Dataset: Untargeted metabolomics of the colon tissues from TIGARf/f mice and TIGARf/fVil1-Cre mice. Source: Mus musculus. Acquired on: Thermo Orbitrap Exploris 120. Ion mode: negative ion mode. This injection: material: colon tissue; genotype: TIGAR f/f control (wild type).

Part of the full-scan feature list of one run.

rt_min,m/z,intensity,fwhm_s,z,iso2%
2.26,294.156,7.2e6,4,1,2
2.27,163.061,6.2e6,5,-,-
2.27,130.087,1.2e8,3,1,-
2.27,89.024,5.5e6,4,1,1
2.28,212.090,5.5e6,4,1,-
2.31,132.012,7.1e6,1,1,-
2.34,132.012,1.6e7,3,1,4
2.35,166.018,4.8e7,1,-,-
2.39,130.087,1.7e7,2,1,-
2.46,130.087,2.3e7,2,1,-
2.46,254.982,9.3e6,4,1,5
2.49,203.083,8.7e6,6,-,-
2.50,129.019,1.4e7,1,-,-
2.55,129.019,2.4e7,4,1,-
2.55,191.020,8.6e6,7,1,2
2.56,129.019,2.4e7,3,-,-
2.60,152.002,1.2e8,5,1,5
2.60,106.981,4.2e6,4,1,-
2.61,153.006,4.1e6,5,-,-
2.61,222.098,5.8e6,3,-,-
2.62,153.998,6.2e6,2,-,-
2.62,222.098,5.2e6,2,1,-
2.65,148.044,6.0e6,5,1,2
2.66,229.145,1.0e7,3,1,1
2.68,89.024,1.9e7,1,-,-
2.69,89.024,5.0e7,1,-,-
2.69,249.079,4.9e6,2,1,2
2.70,201.038,5.6e6,1,-,-
2.70,188.045,3.9e6,1,-,-
2.71,89.024,3.5e8,1,-,-
2.73,201.038,1.1e7,2,-,-
2.73,201.058,5.0e6,4,-,-
2.73,89.024,5.0e8,2,1,-
2.73,187.042,2.1e8,5,1,1
2.73,186.046,5.1e7,2,1,26
2.74,221.012,7.2e6,5,-,-
2.74,89.024,5.3e8,1,1,1
2.74,202.079,4.5e6,5,1,-
2.74,87.009,4.0e6,4,-,-
2.75,201.038,1.1e7,4,1,-
2.76,89.024,4.8e8,1,1,-
2.76,218.103,1.7e7,4,1,-
2.76,201.058,6.2e6,4,-,-
2.77,103.040,9.4e6,5,-,-
2.77,88.040,4.6e6,5,1,-
2.78,89.024,5.3e8,3,-,-
2.79,90.028,9.3e6,1,-,-
2.79,103.040,7.4e6,2,-,-
2.81,89.024,2.4e8,2,-,-
2.85,89.024,8.3e7,4,-,-
2.85,103.040,6.5e6,1,-,-
2.86,201.058,3.8e6,4,1,1
2.87,103.040,7.3e6,2,1,-
2.88,89.024,4.4e7,2,-,-
2.88,73.030,4.7e6,2,1,-
2.90,309.113,3.9e6,2,1,4
2.90,89.024,3.9e7,1,-,-
2.92,89.024,3.2e7,1,-,-
2.94,89.024,3.1e7,4,1,-
2.97,116.072,2.0e7,2,-,-
3.00,116.072,2.8e7,2,1,-
3.00,89.024,2.3e7,2,1,-
3.01,116.072,3.0e7,1,1,-
3.02,89.024,1.9e7,2,1,-
3.02,116.072,3.1e7,1,1,-
3.04,139.985,6.0e6,4,-,-
3.05,116.072,2.3e7,1,1,-
3.06,206.046,8.5e6,3,1,1
3.07,189.040,3.3e7,2,1,1
3.07,129.019,8.1e6,2,1,1
3.09,87.045,1.4e7,1,1,-
3.09,114.056,4.5e6,1,-,-
3.10,87.045,1.2e7,1,1,1
3.11,114.056,2.3e7,2,-,-
3.14,103.040,7.0e6,1,1,1
3.14,206.046,5.1e6,3,-,-
3.15,103.040,7.5e6,3,1,-
3.16,89.024,1.3e7,4,-,-
3.18,89.024,1.2e7,2,1,-
3.19,114.056,2.5e7,2,1,-
3.20,89.024,1.4e7,1,-,-
3.23,89.024,1.3e7,1,-,-
3.23,165.034,5.0e6,5,1,5
3.24,189.040,1.3e7,3,1,1
3.24,89.024,1.3e7,1,-,-
3.24,129.019,3.9e6,2,1,-
3.25,89.024,1.2e7,1,-,-
3.26,180.067,1.6e7,6,1,1
3.29,92.928,3.8e6,1,-,-
3.30,285.062,2.2e7,2,1,1
3.30,89.024,1.3e7,3,-,-
3.30,481.208,4.6e6,2,1,5
3.30,254.034,2.1e7,2,1,5
3.31,217.048,1.3e7,3,1,32
3.31,181.072,4.9e6,3,1,-
3.31,226.996,4.5e6,4,1,32
3.31,163.840,1.4e7,5,-,-
3.31,165.837,1.4e7,4,-,-
3.31,215.033,8.0e6,3,-,-
3.31,308.078,7.8e6,3,1,-
3.31,285.046,5.6e6,3,1,5
3.32,80.965,8.4e6,1,-,-
3.32,167.834,4.4e6,5,-,-
3.32,136.892,4.3e6,5,-,-
3.33,155.911,9.8e6,4,-,-
3.33,92.928,8.9e6,6,-,-
3.33,164.839,7.2e6,5,-,-
3.33,94.925,6.3e6,4,-,-
3.33,128.892,1.1e7,8,1,-
3.33,80.965,1.1e7,3,-,-
3.34,132.886,4.2e6,3,-,-
3.36,187.042,4.2e6,4,1,-
3.36,128.035,1.9e7,3,-,-
3.36,217.083,6.3e6,3,1,-
3.37,89.024,2.2e7,2,-,-
3.37,132.886,4.3e6,3,-,-
3.38,94.925,3.8e6,3,-,-
3.39,89.024,2.3e7,1,-,-
3.43,89.024,2.6e7,2,1,1
3.43,92.928,6.4e6,2,-,-
3.43,94.925,4.7e6,3,-,-
3.43,128.035,2.2e7,2,1,1
3.43,164.839,4.1e6,4,-,-
3.44,146.046,4.0e6,2,1,5
3.44,89.024,3.1e7,2,-,-
3.45,92.928,6.7e6,2,-,-
3.45,132.886,4.5e6,4,-,-
3.47,89.024,2.3e7,2,-,-
3.49,132.886,3.7e6,1,-,-
3.50,89.024,2.5e7,1,-,-
3.50,80.965,6.6e6,4,-,-
3.50,128.035,1.4e7,2,-,-
3.50,163.840,5.9e6,3,-,-
3.50,132.886,4.1e6,1,-,-
3.52,128.892,1.2e7,6,1,110
3.52,132.886,5.3e6,2,1,15
3.53,155.911,1.3e7,2,1,94
3.53,163.840,1.1e7,2,-,-
3.54,92.928,8.3e6,4,-,-
3.54,239.077,5.9e6,3,1,-
3.54,94.925,5.6e6,5,-,-
3.54,134.895,1.6e7,4,-,-
3.54,275.054,1.0e7,4,1,36
3.54,162.842,9.8e6,3,-,-
3.54,146.046,9.0e6,2,1,-
3.54,164.839,8.7e6,3,-,-
3.54,136.892,5.1e6,2,-,-
3.54,116.035,4.0e6,1,1,-
3.55,89.024,3.0e7,2,-,-
3.55,182.930,8.8e6,2,1,38
3.55,215.033,7.7e6,2,1,34
3.55,226.996,4.6e6,2,1,35
3.55,302.055,3.7e6,2,1,-
3.55,167.834,4.2e6,1,-,-
3.56,89.024,3.0e7,2,-,-
3.56,134.895,1.1e7,2,-,-
3.59,89.024,2.4e7,2,-,-
3.62,89.024,2.2e7,3,1,-
3.63,111.020,3.9e6,2,1,-
3.64,89.024,1.9e7,1,1,-
3.66,141.017,4.1e6,2,-,-
3.67,89.024,1.8e7,2,-,-
3.68,141.017,6.7e6,2,1,-
3.69,89.024,1.8e7,5,-,-
3.70,141.017,8.2e6,1,-,-
3.71,158.989,5.3e6,1,-,-
3.72,156.991,1.2e8,2,-,-
3.74,157.994,5.7e6,2,-,-
3.75,157.994,7.8e6,1,1,9
3.75,254.968,3.8e7,5,-,-
3.75,354.942,2.1e7,5,1,2
3.76,450.922,6.9e7,5,1,28
3.76,646.876,4.8e7,4,1,42
3.76,548.899,4.0e7,5,1,37
3.76,744.853,2.7e7,4,1,55
3.76,842.830,1.5e7,4,1,65
3.76,940.806,7.4e6,4,1,66
3.77,352.944,9.7e7,5,1,2
3.77,256.966,5.7e6,5,1,-
3.77,156.991,1.8e8,4,1,7
3.77,202.079,3.9e6,5,-,-
3.78,157.994,7.6e6,3,1,-
3.80,141.017,5.4e6,2,-,-
3.82,141.017,7.0e6,1,-,-
3.85,141.017,8.2e6,2,-,-
3.91,89.024,4.4e6,2,-,-
3.92,167.021,1.0e7,3,-,-
3.93,179.056,5.2e7,4,1,1
3.93,89.024,4.5e6,1,-,-
3.95,89.024,4.8e6,1,-,-
3.95,124.007,1.4e7,1,-,-
3.95,130.051,8.9e6,2,1,-
3.96,141.017,5.0e6,2,-,-
3.97,173.093,5.9e6,3,1,-
3.97,286.978,8.7e6,9,-,-
3.98,165.040,7.1e6,1,-,-
3.98,135.030,5.0e6,4,-,-
3.98,103.004,4.7e6,2,-,-
3.99,145.014,2.4e7,2,-,-
3.99,71.014,4.2e6,3,-,-
3.99,167.021,5.6e7,1,1,-
3.99,115.004,3.7e6,2,1,-
4.00,124.007,3.3e8,1,1,4
4.00,245.013,8.1e6,2,1,5
4.00,79.957,1.1e7,3,-,-
4.01,292.036,5.6e6,3,1,5
4.01,103.004,4.5e6,2,-,-
4.01,167.021,7.6e7,2,1,1
4.01,88.040,2.9e7,1,-,-
4.02,124.007,4.6e8,2,-,-
4.03,103.004,4.3e6,1,1,-
4.04,88.040,7.4e7,2,-,-
4.04,103.004,3.8e6,2,-,-
4.05,124.007,5.7e8,2,-,-
4.05,79.957,1.8e7,2,-,-
4.05,125.007,5.0e6,5,-,-
4.06,126.003,2.7e7,5,-,-
4.06,249.022,2.3e7,4,1,9
4.06,499.051,1.3e7,3,1,19
4.06,374.036,7.4e6,3,1,13
4.06,88.040,9.4e7,2,1,1
4.06,79.957,1.6e7,1,-,-
4.06,125.011,1.3e7,5,-,-
4.06,202.079,3.9e6,7,1,-
4.07,145.014,2.9e7,3,1,-
4.07,115.004,4.5e6,2,1,-
4.07,112.052,4.2e6,1,-,-
4.07,125.011,9.9e6,2,-,-
4.08,88.040,8.6e7,2,-,-
4.08,79.957,1.2e7,1,-,-
4.09,112.052,6.0e6,4,-,-
4.09,165.040,5.1e7,2,1,1
4.09,118.051,2.7e7,1,1,-
4.09,89.024,6.0e6,9,-,-
4.10,74.025,1.8e7,1,-,-
4.10,135.030,7.9e6,1,-,-
4.10,271.004,5.5e6,9,1,9
4.11,118.051,4.2e7,1,1,1
4.11,88.040,4.0e7,1,1,-
4.11,124.007,6.7e7,1,-,-
4.11,135.030,1.1e7,2,1,-
4.11,245.013,4.9e6,4,1,4
4.12,259.091,1.0e8,1,1,1
4.12,74.025,2.0e7,1,-,-
4.12,265.048,1.2e7,2,1,5
4.12,203.029,8.1e6,1,1,-
4.12,275.065,5.4e6,1,-,-
4.12,276.070,4.6e6,1,1,-
4.13,118.051,5.2e7,3,1,-
4.13,141.017,3.4e7,1,1,-
4.13,229.081,4.9e6,1,-,-
4.13,200.054,2.0e7,2,1,-
4.14,446.063,6.7e6,2,1,-
4.14,364.060,5.8e6,2,1,-
4.14,528.066,5.1e6,2,1,-
4.14,610.069,4.8e6,2,1,-
4.14,692.072,4.0e6,2,1,-
4.15,731.012,4.3e6,12,1,10
4.15,79.449,5.6e6,1,-,-
4.16,141.017,3.5e8,3,1,-
4.16,649.009,4.5e6,12,-,-
4.16,305.023,2.3e8,8,1,2
4.16,387.026,2.0e8,8,1,2
4.16,551.032,1.7e8,7,-,-
4.16,469.029,1.5e8,8,-,-
4.16,633.035,1.4e8,6,1,5
4.16,715.038,1.1e8,6,1,5
4.16,797.041,4.7e7,5,1,6
4.16,961.047,1.5e7,5,-,-
4.16,202.079,1.0e7,8,1,-
4.16,70.338,6.8e6,3,-,-
4.16,1043.050,5.6e6,5,-,-
4.16,567.006,4.7e6,12,-,-
4.16,203.087,4.5e6,2,-,-
4.16,223.020,1.1e8,8,-,-
4.16,879.044,2.3e7,6,1,8
4.17,470.032,2.1e7,8,1,3
4.17,203.087,4.8e6,4,-,-
4.17,962.050,4.4e6,5,1,-
4.18,552.036,3.0e7,6,1,3
4.19,142.020,1.6e7,5,1,-
4.19,224.023,7.6e6,8,-,-
4.20,141.017,3.4e8,5,1,-
4.20,70.338,5.9e6,2,-,-
4.21,79.449,3.9e6,2,-,-
4.23,88.040,5.2e6,3,-,-
4.24,108.012,2.9e7,4,1,5
4.24,190.016,2.4e7,4,1,-
4.24,436.024,1.8e7,4,1,5
4.24,354.021,1.7e7,4,1,4
4.24,600.031,1.6e7,4,-,-
4.24,518.028,1.5e7,4,1,3
4.24,682.034,1.4e7,4,1,-
4.24,764.037,1.1e7,4,1,6
4.24,272.019,7.4e6,3,1,7
4.24,846.040,4.3e6,4,1,13
4.24,239.014,4.0e6,3,-,-
4.25,141.017,2.6e8,3,1,-
4.27,108.012,1.1e7,1,-,-
4.32,88.040,5.1e6,3,-,-
4.33,201.025,3.8e6,13,1,-
4.34,141.017,6.9e7,3,-,-
4.36,88.040,4.2e6,2,-,-
4.39,321.083,2.6e7,3,1,2
4.40,115.004,7.1e6,1,-,-
4.41,89.024,3.7e6,3,1,-
4.41,118.051,3.7e6,4,-,-
4.42,74.025,1.1e7,2,-,-
4.42,179.056,7.9e6,4,1,-
4.42,115.004,3.1e7,1,1,-
4.42,74.025,1.3e7,1,-,-
4.42,71.014,5.8e6,1,-,-
4.43,195.051,1.9e7,3,-,-
4.43,88.040,4.3e6,3,-,-
4.43,176.028,2.5e7,2,-,-
4.43,145.062,5.9e6,1,-,-
4.44,115.004,5.8e7,2,1,-
4.44,71.014,1.1e7,1,-,-
4.44,87.009,8.8e6,1,-,-
4.46,142.999,4.5e6,3,1,-
4.46,127.051,4.6e6,2,-,-
4.46,113.024,3.7e6,5,-,-
4.47,74.025,2.9e7,4,1,1
4.47,175.025,5.3e8,5,1,1
4.47,115.004,1.2e8,5,1,1
4.47,71.014,2.1e7,3,-,-
4.47,87.009,1.8e7,3,1,-
4.47,101.024,4.4e6,1,1,-
4.48,202.079,4.0e6,5,1,-
4.48,245.043,1.8e7,5,1,2
4.50,145.062,4.4e7,3,1,-
4.52,145.062,5.5e7,2,1,1
4.52,127.051,1.2e7,5,1,-
4.52,141.017,4.9e6,2,-,-
4.53,313.113,1.3e7,3,1,1
4.53,230.039,6.6e6,2,1,1
4.55,141.017,8.3e6,5,1,-
4.57,179.056,5.8e6,2,-,-
4.57,195.051,5.3e6,4,-,-
4.57,325.114,4.1e6,3,1,2
4.58,165.040,2.6e7,5,1,-
4.58,131.046,1.4e7,2,-,-
4.59,154.062,7.2e6,7,1,-
4.59,179.056,6.4e6,2,-,-
4.59,243.083,1.4e7,2,-,-
4.59,104.035,1.0e7,1,-,-
4.59,89.024,3.8e6,7,-,-
4.61,104.035,2.2e7,1,-,-
4.61,285.082,3.8e6,3,1,-
4.61,114.020,3.7e6,3,1,-
4.61,242.080,2.1e8,4,1,1
4.61,316.117,6.8e7,4,1,2
4.61,131.046,1.8e7,3,1,1
4.61,573.219,1.1e7,4,1,6
4.61,113.036,7.4e6,4,-,-
4.61,830.322,5.6e6,3,1,9
4.61,195.051,4.2e6,1,-,-
4.61,388.149,4.0e6,3,1,-
4.62,258.071,1.1e7,3,1,2
4.63,74.025,1.4e7,1,1,-
4.63,361.138,8.2e6,3,1,3
4.64,129.019,3.9e6,3,-,-
4.64,231.060,1.7e7,3,1,1
4.65,74.025,1.1e7,2,-,-
4.66,87.009,5.4e6,2,-,-
4.67,104.035,1.8e7,2,-,-
4.67,87.009,6.0e6,2,-,-
4.67,179.056,1.5e7,1,-,-
4.67,147.030,8.2e6,3,-,-
4.69,89.024,3.8e6,4,-,-
4.69,87.009,1.6e7,2,-,-
4.69,129.019,1.5e7,1,1,-
4.70,99.009,5.1e6,1,-,-
4.71,129.019,3.3e7,2,-,-
4.71,191.020,1.2e7,2,-,-
4.71,85.029,7.2e6,2,-,-
4.71,308.099,2.0e7,3,1,2
4.71,165.040,5.5e6,4,-,-
4.72,179.056,1.8e8,2,1,1
4.73,147.030,4.1e7,4,1,-
4.73,129.019,3.7e7,3,1,1
4.73,87.009,3.6e7,4,1,1
4.73,161.046,2.2e7,4,1,1
4.73,239.077,2.2e7,4,1,3
4.73,191.020,1.3e7,3,1,2
4.73,180.059,1.3e7,2,1,2
4.73,101.024,1.0e7,2,1,-
4.73,111.009,1.0e7,2,1,-
4.73,85.029,9.6e6,3,1,-
4.73,71.014,8.4e6,3,1,-
4.73,89.024,5.9e6,5,1,-
4.74,99.009,1.1e7,3,1,-
4.74,83.014,7.2e6,4,1,-
4.74,75.009,3.7e6,4,-,-
4.77,129.019,1.3e7,2,-,-
4.77,87.009,1.3e7,2,-,-
4.78,141.017,3.7e6,10,-,-
4.85,195.051,5.7e6,9,1,2
4.85,129.019,4.6e6,4,-,-
4.94,131.083,5.1e6,4,1,-
